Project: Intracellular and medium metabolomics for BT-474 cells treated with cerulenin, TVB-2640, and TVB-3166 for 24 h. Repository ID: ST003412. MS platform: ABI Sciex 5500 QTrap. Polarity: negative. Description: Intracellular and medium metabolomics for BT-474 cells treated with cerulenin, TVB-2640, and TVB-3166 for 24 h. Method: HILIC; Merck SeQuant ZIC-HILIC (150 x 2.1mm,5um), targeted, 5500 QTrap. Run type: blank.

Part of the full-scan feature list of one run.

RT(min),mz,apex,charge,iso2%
1.41,253.217,1.1e4,-,-
1.83,78.960,1.2e2,-,-
2.00,78.960,2.1e2,-,-
2.33,78.960,2.5e2,-,-
2.45,87.009,3.5e2,-,-
2.77,78.960,2.5e2,-,-
2.82,73.030,3.4e5,-,-
2.86,88.052,5.9e4,-,-
2.87,59.014,8.0e5,-,-
2.90,87.009,1.0e3,-,-
2.90,78.960,2.1e2,-,-
3.09,78.960,2.5e2,-,-
3.25,78.960,2.5e2,-,-
3.56,44.998,1.3e6,-,-
3.71,78.960,2.1e2,-,-
3.84,78.960,4.1e2,-,-
3.84,78.960,1.6e2,-,-
3.88,78.960,7.6e2,-,-
4.06,78.960,4.9e2,-,-
4.17,78.960,4.7e2,-,-
4.22,78.960,2.5e2,-,-
4.32,78.960,1.2e2,-,-
4.45,78.960,7.0e2,-,-
4.58,78.960,8.8e2,-,-
4.66,78.960,7.6e2,-,-
4.79,78.960,7.6e2,-,-
4.80,78.960,5.6e2,-,-
5.03,78.960,3.6e2,-,-
5.11,88.040,1.1e4,-,-
5.26,78.960,9.6e2,-,-
5.35,78.960,8.6e2,-,-
5.41,78.960,4.8e2,-,-
5.52,78.960,7.9e2,-,-
5.54,78.960,6.7e2,-,-
5.61,78.960,5.6e2,-,-
5.71,79.957,1.0e4,-,-
5.79,78.960,5.8e2,-,-
5.94,128.035,3.2e2,-,-
5.96,120.012,1.7e4,-,-
5.96,78.960,7.2e2,-,-
6.12,102.056,5.2e3,-,-
6.18,87.009,3.0e3,-,-
6.19,128.035,6.5e2,-,-
6.23,88.040,6.0e3,-,-
6.33,88.040,6.6e3,-,-
6.36,408.011,7.0e2,-,-
6.36,78.960,5.8e2,-,-
6.40,78.960,9.9e2,-,-
6.44,102.056,4.0e3,-,-
6.44,128.035,5.4e2,-,-
6.48,88.040,8.2e3,-,-
6.49,78.960,1.2e3,-,-
6.54,78.960,8.0e2,-,-
6.55,88.040,8.0e3,-,-
6.66,88.040,8.0e3,-,-
6.70,79.957,8.0e3,-,-
6.70,78.960,6.0e2,-,-
6.71,88.040,6.1e3,-,-
6.79,115.004,4.6e3,-,-
6.79,102.056,4.6e3,-,-
6.83,74.007,9.6e2,-,-
6.86,73.033,1.7e4,-,-
6.88,78.960,6.0e2,-,-
6.89,78.960,7.0e2,-,-
6.90,88.040,8.2e3,-,-
7.01,120.012,2.4e3,-,-
7.04,128.035,4.3e2,-,-
7.07,71.014,1.2e4,-,-
7.13,120.012,1.5e4,-,-
7.13,78.960,5.0e2,-,-
7.14,115.004,7.6e3,-,-
7.21,74.007,1.0e3,-,-
7.24,78.960,9.6e2,-,-
7.31,88.040,7.0e3,-,-
7.42,78.960,5.0e2,-,-
7.52,120.012,3.1e3,-,-
7.56,74.007,8.7e2,-,-
7.79,115.004,1.7e4,-,-
7.95,99.009,2.7e3,-,-
8.31,71.014,8.6e3,-,-
8.41,88.040,8.7e3,-,-
9.54,111.009,2.7e4,-,-
12.84,131.083,5.3e3,-,-
12.84,156.078,4.2e2,-,-
